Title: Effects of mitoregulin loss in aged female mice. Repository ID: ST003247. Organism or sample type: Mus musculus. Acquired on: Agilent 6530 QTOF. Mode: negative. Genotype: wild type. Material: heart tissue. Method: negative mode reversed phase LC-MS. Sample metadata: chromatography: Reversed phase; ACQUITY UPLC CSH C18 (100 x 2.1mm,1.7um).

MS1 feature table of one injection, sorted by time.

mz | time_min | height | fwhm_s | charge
776.5 | 12.04 | 3.9e2 | 10 | -
443.2 | 12.05 | 5.4e2 | 37 | -
773.0 | 12.05 | 3.3e2 | 6 | -
761.0 | 12.06 | 3.7e2 | 5 | -
775.5 | 12.06 | 2.8e2 | 8 | -
1395.9 | 12.07 | 2.9e2 | 5 | -
1549.0 | 12.07 | 2.7e2 | 5 | -
491.4 | 12.10 | 5.3e2 | 48 | -
735.5 | 12.10 | 2.9e2 | 4 | -
789.5 | 12.10 | 2.6e2 | 5 | -
806.6 | 12.37 | 2.6e2 | 8 | -
761.5 | 12.41 | 3.7e2 | 6 | -
887.5 | 12.41 | 3.1e2 | 10 | -
762.0 | 12.43 | 3.4e2 | 4 | -
776.5 | 12.43 | 3.0e2 | 5 | -
772.5 | 12.44 | 2.8e2 | 14 | -
802.6 | 12.45 | 3.4e2 | 36 | -
789.5 | 12.45 | 3.1e2 | 14 | -
778.6 | 12.45 | 3.0e2 | 9 | -
827.6 | 12.46 | 3.2e2 | 9 | -
830.6 | 12.46 | 2.7e2 | 9 | -
1398.9 | 12.49 | 2.9e2 | 4 | -
855.6 | 12.51 | 4.2e2 | 105 | -
1397.9 | 12.52 | 3.2e2 | 6 | -
1456.0 | 12.62 | 2.6e2 | 4 | -
491.4 | 12.64 | 3.3e2 | 14 | -
1187.8 | 12.66 | 3.4e2 | 4 | 1
1188.4 | 12.68 | 4.1e2 | 5 | -
737.5 | 12.70 | 4.6e2 | 7 | -
738.0 | 12.71 | 4.0e2 | 8 | -
1198.9 | 12.71 | 2.7e2 | 4 | -
1200.9 | 12.71 | 2.5e2 | 3 | -
749.5 | 12.75 | 4.2e2 | 9 | -
750.0 | 12.76 | 2.8e2 | 6 | -
1526.0 | 12.83 | 3.4e2 | 6 | -
802.6 | 12.89 | 3.2e2 | 27 | -
147.0 | 12.92 | 3.7e2 | 9 | -
276.8 | 12.92 | 3.3e2 | 9 | -
830.6 | 12.92 | 2.7e2 | 9 | -
316.7 | 12.97 | 2.6e2 | 4 | -
830.6 | 13.07 | 2.8e2 | 12 | -
1165.4 | 13.08 | 3.3e2 | 4 | -
1500.0 | 13.09 | 3.2e2 | 6 | 1
739.0 | 13.10 | 3.0e2 | 5 | -
738.5 | 13.11 | 4.4e2 | 6 | -
276.8 | 13.13 | 2.9e2 | 4 | -
772.5 | 13.13 | 2.7e2 | 20 | -
789.5 | 13.14 | 2.5e2 | 12 | -
748.5 | 13.17 | 2.3e2 | 6 | -
130.0 | 13.18 | 2.8e2 | 3 | -
802.6 | 13.29 | 3.4e2 | 16 | -
1402.0 | 13.40 | 3.9e2 | 5 | 1
1450.0 | 13.40 | 3.3e2 | 6 | -
772.5 | 13.43 | 2.7e2 | 6 | -
1480.0 | 13.47 | 2.9e2 | 4 | -
181.0 | 13.48 | 3.5e2 | 11 | -
230.0 | 13.53 | 4.9e2 | 11 | -
175.0 | 13.54 | 3.0e2 | 7 | -
249.0 | 13.55 | 4.5e2 | 11 | -
179.1 | 13.55 | 3.9e2 | 10 | -
855.6 | 13.56 | 3.0e2 | 19 | -
585.3 | 13.58 | 3.1e2 | 10 | -
103.0 | 13.58 | 2.7e2 | 8 | -
976.8 | 13.65 | 3.2e2 | 4 | -
379.3 | 13.65 | 3.0e2 | 18 | -
378.3 | 13.66 | 3.3e2 | 11 | -
930.9 | 13.68 | 3.0e2 | 5 | -
491.4 | 13.68 | 3.0e2 | 13 | -
194.9 | 13.85 | 4.3e2 | 20 | -
792.5 | 13.91 | 3.5e2 | 18 | -
378.3 | 13.98 | 4.2e2 | 22 | -
175.0 | 13.98 | 3.0e2 | 7 | -
233.0 | 13.99 | 3.2e2 | 8 | -
585.3 | 13.99 | 3.1e2 | 13 | -
316.9 | 14.03 | 3.3e2 | 5 | -
491.4 | 14.04 | 2.7e2 | 21 | -
774.5 | 14.05 | 2.7e2 | 15 | -
379.3 | 14.06 | 3.7e2 | 22 | -
103.0 | 14.06 | 3.1e2 | 11 | -
130.0 | 14.07 | 5.4e2 | 23 | -
194.9 | 14.11 | 4.5e2 | 36 | -
774.5 | 14.27 | 2.9e2 | 6 | -
855.6 | 14.27 | 2.6e2 | 11 | -
311.2 | 14.30 | 3.0e2 | 20 | -
249.0 | 14.37 | 4.3e2 | 9 | -
103.0 | 14.39 | 3.4e2 | 6 | -
491.4 | 14.39 | 3.4e2 | 7 | -
233.0 | 14.40 | 2.9e2 | 4 | -
868.6 | 14.44 | 2.9e2 | 6 | -
986.9 | 14.54 | 4.7e2 | 4 | -
831.6 | 14.54 | 2.3e2 | 4 | -
932.9 | 14.57 | 5.0e2 | 3 | 1
778.6 | 14.57 | 3.7e2 | 27 | -
775.6 | 14.57 | 3.7e2 | 4 | -
853.6 | 14.57 | 3.3e2 | 3 | -
832.6 | 14.57 | 2.7e2 | 4 | -
876.6 | 14.58 | 3.2e2 | 6 | -
881.6 | 14.58 | 2.9e2 | 4 | -
262.9 | 14.59 | 3.1e2 | 9 | -
149.0 | 14.67 | 2.5e2 | 6 | -
876.6 | 14.70 | 4.2e2 | 21 | -
828.6 | 14.70 | 2.8e2 | 18 | -
772.5 | 14.71 | 4.5e2 | 33 | -
874.6 | 14.71 | 4.0e2 | 26 | -
830.6 | 14.72 | 4.2e2 | 35 | -
839.7 | 14.72 | 3.1e2 | 4 | -
834.6 | 14.72 | 2.8e2 | 23 | -
748.5 | 14.74 | 4.6e2 | 28 | -
775.5 | 14.74 | 4.4e2 | 23 | 1
832.6 | 14.74 | 3.3e2 | 14 | -
877.7 | 14.75 | 3.1e2 | 4 | -
853.7 | 14.75 | 3.0e2 | 5 | -
802.6 | 14.77 | 4.6e2 | 41 | -
773.5 | 14.77 | 2.8e2 | 4 | -
867.7 | 14.83 | 3.8e2 | 9 | -
865.7 | 14.83 | 3.1e2 | 10 | -
100.9 | 14.84 | 3.7e2 | 19 | -
197.8 | 14.85 | 3.7e2 | 16 | -
879.7 | 14.87 | 3.5e2 | 11 | -
869.8 | 14.87 | 3.1e2 | 11 | -
1122.0 | 14.89 | 4.6e2 | 3 | -
905.8 | 14.89 | 3.3e2 | 4 | -
855.7 | 14.89 | 2.6e2 | 4 | -
893.8 | 14.90 | 3.7e2 | 8 | -
881.8 | 14.90 | 3.6e2 | 6 | -
883.8 | 14.90 | 2.7e2 | 9 | -
909.8 | 14.91 | 3.8e2 | 10 | -
160.8 | 14.91 | 3.6e2 | 14 | -
907.8 | 14.91 | 3.2e2 | 9 | -
919.8 | 14.91 | 3.0e2 | 5 | -
895.8 | 14.93 | 3.8e2 | 9 | -
897.8 | 14.93 | 3.1e2 | 8 | -
162.8 | 14.93 | 3.1e2 | 15 | -
378.3 | 14.94 | 4.7e2 | 29 | -
181.1 | 14.94 | 3.9e2 | 9 | -
933.8 | 14.94 | 2.8e2 | 4 | -
252.8 | 14.95 | 2.7e2 | 6 | -
935.8 | 14.96 | 3.3e2 | 8 | -
287.7 | 14.97 | 2.8e2 | 9 | -
921.8 | 14.97 | 2.7e2 | 9 | -
289.7 | 14.97 | 2.5e2 | 4 | -
951.8 | 15.02 | 2.7e2 | 6 | -
949.8 | 15.03 | 2.9e2 | 6 | -
937.8 | 15.03 | 2.6e2 | 5 | -
963.8 | 15.04 | 2.3e2 | 4 | -
341.9 | 15.06 | 4.1e2 | 16 | -
100.9 | 15.08 | 2.9e2 | 6 | -
119.9 | 15.10 | 3.9e2 | 36 | -
448.6 | 15.13 | 3.2e2 | 37 | -
446.6 | 15.21 | 4.8e2 | 72 | -
325.2 | 15.35 | 3.4e2 | 82 | -
378.3 | 15.40 | 3.4e2 | 28 | -
103.0 | 15.41 | 2.9e2 | 18 | -
249.0 | 15.59 | 2.8e2 | 11 | -
968.0 | 15.59 | 2.7e2 | 4 | -
130.0 | 15.62 | 3.9e2 | 58 | -
194.9 | 15.74 | 4.3e2 | 53 | -
249.0 | 15.90 | 2.7e2 | 10 | -
854.6 | 16.04 | 2.8e2 | 11 | -
968.0 | 16.21 | 2.4e2 | 6 | -
378.3 | 16.37 | 3.5e2 | 40 | -
446.6 | 16.48 | 3.0e2 | 4 | -
181.1 | 16.50 | 2.5e2 | 3 | -
249.0 | 16.66 | 3.1e2 | 43 | -
181.1 | 16.68 | 2.9e2 | 8 | -
147.0 | 16.73 | 3.0e2 | 11 | -
491.4 | 16.74 | 2.6e2 | 7 | -
491.4 | 16.86 | 2.7e2 | 7 | -
854.6 | 16.94 | 2.5e2 | 12 | -
339.2 | 16.99 | 3.4e2 | 49 | -
325.2 | 17.03 | 4.8e2 | 112 | -
147.0 | 17.07 | 2.8e2 | 3 | -
379.3 | 17.08 | 4.9e2 | 120 | -
311.2 | 17.21 | 4.5e2 | 193 | -
378.3 | 17.32 | 4.0e2 | 68 | -
446.6 | 17.44 | 2.7e2 | 20 | -
491.4 | 17.59 | 3.1e2 | 38 | -
854.6 | 17.60 | 2.8e2 | 4 | -
380.7 | 17.61 | 4.4e2 | 82 | -
520.9 | 17.65 | 3.1e2 | 3 | -
384.9 | 17.66 | 5.1e2 | 3 | -
